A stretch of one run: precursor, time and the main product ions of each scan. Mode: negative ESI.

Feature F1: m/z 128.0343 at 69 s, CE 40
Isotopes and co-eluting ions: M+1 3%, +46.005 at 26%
strong (>30%): 88.0393 128.0342
medium (5-30%): 55.3853 66.3469

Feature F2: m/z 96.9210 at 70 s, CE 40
strong (>30%): 78.9580

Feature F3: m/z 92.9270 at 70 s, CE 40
strong (>30%): 92.9269
weak (<5%): 81.6010

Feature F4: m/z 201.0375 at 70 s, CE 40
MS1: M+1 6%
strong (>30%): 89.0234
medium (5-30%): 90.0260 154.9129 156.9981
weak (<5%): 78.9575 80.8890 88.0385 129.0022 135.0302 145.0599 201.0378

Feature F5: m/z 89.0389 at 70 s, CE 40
strong (>30%): 71.0126 87.0075

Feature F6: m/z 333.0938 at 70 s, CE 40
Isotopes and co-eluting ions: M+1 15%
strong (>30%): 89.0234
medium (5-30%): 78.9576 94.9240 110.0228 135.0298 243.0619 267.0725 303.1053 313.3073

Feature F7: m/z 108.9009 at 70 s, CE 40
strong (>30%): 75.9519 78.9583 80.0660 82.0293 108.9007

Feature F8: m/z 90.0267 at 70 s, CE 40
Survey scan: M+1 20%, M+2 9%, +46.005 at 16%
strong (>30%): 90.0266
medium (5-30%): 59.0472 74.5186

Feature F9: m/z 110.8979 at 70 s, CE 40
strong (>30%): 78.9581 110.8985
medium (5-30%): 53.9133

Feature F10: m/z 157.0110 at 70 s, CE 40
strong (>30%): 89.0233 96.9690
medium (5-30%): 78.9579 128.8982 129.0036 130.9829 138.9144
weak (<5%): 86.9926 98.9538 102.9879 114.9879 125.8717

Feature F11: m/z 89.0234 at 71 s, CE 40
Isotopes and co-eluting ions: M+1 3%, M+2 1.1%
strong (>30%): 89.0234
weak (<5%): 71.0127 87.0076

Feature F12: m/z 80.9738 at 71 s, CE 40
strong (>30%): 80.9156 80.9626

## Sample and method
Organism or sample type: Homo sapiens
Mass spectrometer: Thermo Q Exactive HF-X Orbitrap
Material: gastric cancer cells
Genotype: ESRP1 knockdown (shRNA)
Strain: SNU-668 Erastin-resistant
Method: negative ion mode
This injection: treatment: Knockout; sample source: siESRP1_5
Dataset: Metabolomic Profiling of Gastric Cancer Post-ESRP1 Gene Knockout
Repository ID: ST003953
